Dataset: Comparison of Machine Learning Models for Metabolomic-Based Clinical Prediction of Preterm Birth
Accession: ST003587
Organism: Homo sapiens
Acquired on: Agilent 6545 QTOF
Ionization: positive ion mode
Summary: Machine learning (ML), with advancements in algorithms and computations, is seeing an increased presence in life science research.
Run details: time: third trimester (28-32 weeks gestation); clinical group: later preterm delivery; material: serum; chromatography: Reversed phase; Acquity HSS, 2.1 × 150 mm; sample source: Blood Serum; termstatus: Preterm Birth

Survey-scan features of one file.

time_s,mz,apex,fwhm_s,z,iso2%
340,145.035,4.2e2,27,-,-
341,253.104,1.0e3,4,-,-
341,234.111,4.5e2,3,-,-
341,184.003,3.9e2,9,-,-
341,267.119,7.2e2,14,-,-
341,70.991,3.4e2,2,-,-
342,220.131,1.2e3,4,-,-
342,128.107,6.4e2,4,-,-
342,122.097,4.0e2,13,-,-
343,199.094,4.3e2,13,-,-
343,214.917,3.4e2,6,-,-
343,283.151,2.8e2,2,-,-
343,207.159,2.5e2,2,-,-
343,239.125,6.5e2,4,-,-
343,287.146,4.1e2,3,-,-
343,267.156,3.6e2,2,-,-
344,182.984,4.1e2,5,-,-
344,333.143,1.2e3,4,-,-
345,231.908,2.8e2,2,-,-
345,489.161,5.4e2,9,-,-
346,356.881,3.6e2,13,-,-
346,255.120,1.1e3,6,-,-
346,253.140,7.9e2,4,-,-
346,251.088,3.0e2,8,-,-
347,463.249,4.3e2,10,-,-
347,98.984,7.5e2,4,-,-
347,70.991,3.5e2,7,-,-
348,210.112,8.3e2,3,-,-
348,192.942,2.8e2,2,-,-
348,331.208,1.4e3,7,-,-
348,241.140,2.4e2,3,-,-
348,238.141,6.0e2,4,-,-
348,309.130,5.1e2,5,-,-
349,538.326,4.0e2,7,-,-
349,200.128,8.7e2,4,-,-
349,90.008,2.9e2,5,-,-
350,249.109,7.3e2,5,-,-
350,228.120,6.3e2,3,-,-
350,291.120,4.0e2,3,-,-
350,359.007,4.1e2,3,-,-
350,71.085,9.6e2,4,-,-
350,311.145,9.2e2,3,-,-
350,507.275,3.7e2,6,-,-
350,229.075,3.4e2,3,-,-
350,277.920,2.8e2,3,-,-
351,188.000,9.9e2,4,-,-
351,290.043,6.8e2,3,-,-
351,239.088,6.6e2,18,-,-
351,377.046,6.6e2,4,-,-
351,360.056,6.4e2,4,-,-
351,112.991,5.9e2,4,-,-
351,191.128,5.6e2,4,-,-
351,434.159,4.6e2,2,-,-
351,136.056,1.1e3,3,-,-
351,235.092,1.0e3,4,-,-
351,482.189,9.6e2,3,-,-
351,281.097,6.1e2,4,-,-
351,237.109,4.7e2,8,-,-
351,403.228,4.7e2,2,-,-
351,343.066,4.4e2,4,-,-
351,219.099,4.2e2,6,-,-
351,202.112,4.0e2,2,-,-
351,247.085,3.9e2,2,-,-
351,462.023,3.7e2,5,-,-
351,291.051,3.2e2,2,-,-
351,205.083,9.2e2,3,-,-
351,161.064,8.9e2,4,-,-
351,156.068,7.8e2,3,-,-
351,86.518,4.8e2,6,-,-
351,155.038,3.9e2,3,-,-
352,375.234,9.8e2,8,-,-
352,351.134,6.4e2,4,-,-
353,581.349,8.9e2,8,-,-
353,241.104,4.2e2,4,-,-
353,281.135,3.6e2,7,-,-
353,283.151,3.2e2,2,-,-
354,359.007,3.3e2,1,-,-
354,239.125,1.4e3,6,-,-
354,465.246,2.6e2,1,-,-
355,221.114,1.2e3,4,-,-
355,285.130,3.4e2,3,-,-
355,156.138,8.5e2,3,-,-
355,277.920,3.7e2,3,-,-
356,279.155,3.8e2,11,-,-
356,211.094,3.8e2,6,-,-
356,182.984,3.1e2,5,-,-
356,229.140,3.9e2,4,-,-
357,273.167,6.5e2,3,-,-
357,184.003,3.3e2,8,-,-
357,149.059,5.5e2,3,-,-
357,420.263,3.2e2,6,-,-
357,625.375,6.6e2,7,-,-
357,251.124,5.0e2,13,-,-
358,152.016,4.5e2,3,-,-
358,551.302,2.9e2,4,-,-
358,167.013,3.9e2,29,-,-
358,327.176,3.3e2,3,-,-
358,70.991,4.0e2,8,-,-
358,289.140,3.9e2,4,-,-
358,139.112,2.7e2,2,-,-
359,195.099,7.2e2,5,-,-
359,277.920,3.1e2,5,-,-
359,262.140,2.8e2,2,-,-
360,333.143,7.6e2,3,-,-
360,144.138,3.3e2,2,-,-
360,110.008,3.0e2,3,-,-
360,297.129,2.4e2,3,-,-
360,243.156,3.6e2,4,-,-
360,214.917,3.3e2,7,-,-
361,288.215,7.7e2,3,-,-
361,356.881,4.2e2,64,-,-
361,346.195,4.6e2,6,-,-
361,249.109,4.5e2,11,-,-
361,231.907,2.9e2,11,-,-
361,283.114,3.8e2,6,-,-
362,295.151,6.4e2,5,-,-
362,464.289,4.7e2,9,-,-
362,669.401,3.0e2,5,-,-
362,149.023,4.0e2,3,-,-
363,214.113,3.2e2,3,-,-
363,271.150,8.3e2,7,-,-
363,341.155,5.4e2,7,-,-
363,261.107,4.5e2,6,-,-
364,295.189,4.4e2,3,-,-
364,163.568,6.2e2,5,-,-
364,98.961,2.5e2,5,-,-
365,192.942,2.7e2,5,-,-
365,207.099,1.2e3,4,-,-
365,247.153,7.1e2,4,-,-
365,291.118,6.7e2,5,-,-
365,143.055,3.2e2,3,-,-
366,368.208,4.7e2,8,-,-
366,235.130,4.0e2,11,-,-
366,106.004,3.4e2,14,-,-
366,285.101,3.1e2,2,-,-
366,317.192,4.4e2,3,-,-
366,251.125,4.2e2,12,-,-
366,122.097,4.1e2,18,-,-
367,237.109,3.4e2,8,-,-
367,315.156,4.9e2,6,-,-
367,145.035,3.8e2,7,-,-
367,390.221,4.9e2,5,-,-
367,192.100,4.9e2,3,-,-
367,182.984,3.4e2,8,-,-
368,239.088,1.1e3,3,-,-
368,253.140,4.7e2,12,-,-
368,110.008,3.3e2,8,-,-
368,237.146,2.9e2,3,-,-
368,255.120,5.7e2,4,-,-
369,295.151,4.9e2,9,-,-
370,185.117,5.6e2,3,-,-
370,315.176,3.8e2,5,-,-
370,106.004,2.8e2,2,-,-
370,141.554,4.3e2,3,-,-
370,552.341,4.1e2,7,-,-
370,412.234,3.5e2,4,-,-
370,239.125,2.9e2,4,-,-
370,339.177,4.5e2,4,-,-
370,184.003,3.6e2,20,-,-
371,285.095,5.9e2,3,-,-
372,233.076,4.9e2,5,-,-
372,134.546,4.9e2,3,-,-
372,303.119,1.1e3,4,-,-
372,211.093,1.1e3,3,-,-
372,231.907,3.2e2,2,-,-
372,325.160,3.7e2,7,-,-
373,265.141,3.9e2,8,-,-
373,277.141,3.8e2,2,-,-
373,106.004,2.9e2,3,-,-
373,233.114,5.3e2,15,-,-
373,318.130,3.3e2,3,-,-
374,90.008,3.4e2,4,-,-
374,302.232,3.4e2,2,-,-
374,279.155,3.2e2,6,-,-
374,361.218,3.0e2,2,-,-
374,249.109,4.5e2,9,-,-
374,297.130,4.5e2,18,-,-
374,90.976,3.5e2,5,-,-
375,595.365,1.2e3,8,1,-
375,305.135,3.9e2,4,-,-
375,236.128,2.9e2,1,-,-
375,323.144,2.9e2,3,-,-
375,237.109,8.7e2,4,-,-
376,221.114,1.2e3,5,-,-
376,180.048,6.2e2,4,-,-
376,214.917,3.4e2,24,-,-
376,146.980,2.6e2,5,-,-
377,270.138,5.3e2,3,-,-
377,355.171,3.6e2,3,-,-
378,205.083,4.5e2,5,-,-
378,277.921,3.0e2,3,-,-
378,521.292,2.5e2,3,-,-
379,267.119,1.2e3,4,-,-
379,291.120,3.8e2,3,-,-
379,639.391,8.9e2,9,-,-
379,235.130,3.7e2,6,-,-
380,499.250,7.6e2,3,-,-
380,341.156,6.6e2,4,-,-
380,223.093,5.2e2,3,-,-
380,261.109,7.6e2,4,-,-
380,179.104,3.9e2,5,-,-
381,293.135,3.0e2,3,-,-
381,323.145,3.7e2,7,-,-
382,363.215,5.1e2,3,-,-
382,683.417,4.2e2,8,-,-
382,145.035,4.0e2,10,-,-
382,399.176,5.4e2,3,-,-
382,279.156,4.4e2,8,-,-
382,943.988,3.6e2,56,-,-
382,182.984,2.8e2,8,-,-
382,277.141,2.8e2,1,-,-
383,208.075,9.2e2,4,-,-
383,353.202,6.6e2,7,-,-
383,252.156,8.9e2,4,-,-
383,209.114,8.0e2,5,-,-
383,240.156,3.1e2,3,-,-
383,90.008,2.4e2,3,-,-
384,235.094,6.1e2,4,-,-
384,265.140,3.5e2,5,-,-
384,311.145,3.5e2,3,-,-
385,375.216,6.9e2,8,-,-
385,146.980,3.8e2,21,-,-
385,90.976,2.7e2,2,-,-
386,285.130,3.8e2,2,-,-
386,184.003,3.1e2,5,-,-
386,252.123,5.4e2,3,-,-
386,295.150,2.7e2,2,-,-
386,134.096,7.6e2,3,-,-
386,375.717,2.8e2,3,-,-
387,70.991,4.2e2,13,-,-
387,315.177,1.1e3,6,-,-
387,293.135,7.1e2,5,-,-
387,369.151,4.9e2,5,-,-
387,243.157,4.7e2,6,-,-
387,389.249,4.5e2,8,-,-
388,267.119,3.7e2,3,-,-
388,277.140,3.2e2,2,-,-
388,341.193,3.6e2,3,-,-
389,195.099,5.3e2,5,-,-
389,323.145,4.4e2,4,-,-
389,249.108,3.3e2,4,-,-
389,110.008,3.1e2,3,-,-
389,397.229,5.5e2,9,-,-
389,340.209,5.0e2,3,-,-
389,246.242,1.4e3,4,-,-
389,433.275,4.9e2,9,-,-
389,145.035,3.4e2,23,-,-
389,268.224,3.2e2,2,-,-
389,367.135,7.9e2,3,-,-
389,419.242,4.8e2,9,-,-
390,98.961,3.6e2,4,-,-
391,339.177,1.1e3,5,-,-
391,305.910,2.8e2,5,-,-
391,216.196,7.6e2,3,-,-
391,441.255,4.5e2,8,-,-
391,140.068,4.4e2,20,-,-
391,90.008,4.0e2,15,-,-
391,214.917,3.6e2,4,-,-
392,477.301,8.6e2,8,-,-
392,90.976,4.0e2,5,-,-
392,167.013,3.8e2,24,-,-
392,184.003,3.7e2,9,-,-
392,182.984,3.1e2,1,-,-
392,106.005,2.9e2,3,-,-
392,100.076,2.7e2,3,-,-
393,192.942,2.9e2,4,-,-
393,277.921,2.8e2,6,-,-
393,280.188,9.8e2,6,-,-
393,287.182,4.1e2,6,-,-
393,235.131,3.4e2,2,-,-
393,277.141,3.1e2,8,-,-
394,521.328,1.1e3,9,-,-
394,291.120,4.3e2,4,-,-
394,237.146,8.1e2,8,-,-
394,214.917,3.7e2,20,-,-
395,121.089,7.7e2,4,-,-
395,253.141,3.8e2,7,-,-
396,122.096,6.1e2,9,-,-
396,263.125,4.7e2,9,-,-
396,124.087,2.6e2,8,-,-
396,267.120,6.3e2,5,-,-
396,233.114,1.2e3,4,-,-
396,295.151,8.1e2,5,-,-
396,106.004,2.9e2,11,-,-
397,193.119,1.2e3,4,-,-
397,565.354,1.2e3,9,1,-
397,261.169,5.1e2,3,-,-
397,287.182,3.5e2,2,-,-
397,110.008,3.3e2,12,-,-
397,170.575,6.6e2,4,-,-
397,243.158,5.5e2,3,-,-
397,305.134,5.1e2,5,-,-
397,293.135,2.8e2,3,-,-
397,243.941,2.7e2,2,-,-
398,331.208,9.6e2,6,-,-
398,214.144,3.7e2,2,-,-
398,352.172,2.9e2,1,-,-
399,104.008,3.5e2,4,-,-
400,609.380,1.1e3,8,-,-
400,281.134,3.6e2,3,-,-
400,115.962,3.6e2,11,-,-
400,235.130,3.6e2,9,-,-
400,231.099,2.8e2,3,-,-
401,654.409,3.2e2,3,-,-
401,311.145,5.7e2,11,-,-
401,610.383,3.7e2,5,-,-
401,257.135,2.7e2,4,-,-
401,313.160,3.3e2,3,-,-
402,327.177,7.6e2,12,-,-
402,170.154,5.6e2,3,-,-
402,285.166,5.0e2,5,-,-
402,275.038,1.3e3,4,-,-
402,277.035,7.1e2,3,-,-
402,182.984,2.8e2,3,-,-
402,223.130,2.6e2,2,-,-
403,653.406,8.9e2,9,-,-
403,375.234,6.8e2,6,-,-
403,192.941,3.1e2,3,-,-
403,103.955,2.7e2,3,-,-
403,104.008,4.0e2,30,-,-
405,697.432,5.1e2,9,-,-
405,184.986,2.5e2,2,-,-
405,406.218,5.7e2,8,-,-
405,90.008,3.7e2,9,-,-
405,207.099,2.9e2,3,-,-
405,360.211,7.0e2,10,2,-
405,208.133,5.2e2,4,-,-
405,741.458,3.4e2,5,-,-
405,269.135,2.6e2,2,-,-
406,90.976,4.0e2,9,-,-
406,301.161,3.9e2,6,-,-
406,382.224,8.9e2,10,-,-
407,297.130,1.3e3,4,-,-
407,237.146,8.3e2,5,-,-
407,261.109,4.8e2,3,-,-
407,419.260,3.9e2,7,-,-
407,269.172,3.0e2,3,-,-
407,277.920,3.0e2,8,-,-
407,112.956,2.7e2,2,-,-
408,404.237,8.3e2,9,2,-
408,253.140,3.3e2,5,-,-
408,124.964,3.0e2,5,-,-
408,237.109,7.8e2,4,-,-
408,183.101,4.3e2,10,-,-
408,275.039,3.3e2,3,-,-
409,193.119,1.1e3,4,-,-
409,308.077,3.7e2,2,-,-
409,267.120,3.7e2,3,-,-
409,329.192,4.8e2,6,-,-
409,251.124,4.5e2,6,-,-
409,426.250,9.5e2,8,2,-
409,306.080,4.8e2,3,-,-
410,277.104,7.2e2,4,-,-
410,220.934,2.3e2,3,-,-
410,265.141,2.5e2,4,-,-
411,211.596,3.6e2,6,-,-
411,249.145,2.5e2,4,-,-
411,292.190,6.6e2,6,-,-
411,277.921,3.2e2,5,-,-
411,146.980,3.0e2,3,-,-
411,448.263,5.9e2,9,2,-
411,219.174,2.7e2,3,-,-
412,943.988,2.8e2,2,-,-
412,389.213,4.6e2,6,-,-
413,122.097,3.4e2,13,-,-
413,167.013,3.5e2,11,-,-
413,106.005,3.5e2,6,-,-
413,337.124,7.3e2,4,-,-
413,470.276,5.0e2,10,-,-
413,205.120,3.6e2,3,-,-
413,373.218,3.4e2,5,-,-
415,112.036,5.3e2,3,-,-
415,195.138,4.0e2,4,-,-
415,157.122,1.1e3,3,-,-
415,222.101,1.1e3,3,-,-
415,153.091,6.5e2,4,-,-
415,443.194,4.7e2,2,-,-
415,323.145,4.0e2,9,-,-
416,125.096,1.2e3,4,-,-
416,449.211,1.1e3,3,-,-
416,203.127,7.9e2,3,-,-
416,282.100,7.5e2,4,-,-
416,302.044,5.6e2,4,-,-
416,212.019,5.1e2,3,-,-
416,492.289,3.7e2,8,-,-
416,298.072,2.9e2,2,-,-
416,149.540,2.6e2,2,-,-
416,142.056,8.6e2,4,-,-
416,135.080,6.2e2,4,-,-
416,287.079,5.5e2,3,-,-
416,107.085,5.4e2,4,-,-
416,326.051,5.3e2,5,-,-
416,198.185,4.4e2,3,-,-
416,162.086,2.7e2,1,-,-
417,209.117,1.0e3,4,-,-
417,223.093,7.7e2,3,-,-
417,241.119,6.3e2,4,-,-
417,339.140,3.8e2,3,-,-
417,288.155,3.0e2,2,-,-
417,277.920,2.9e2,2,-,-
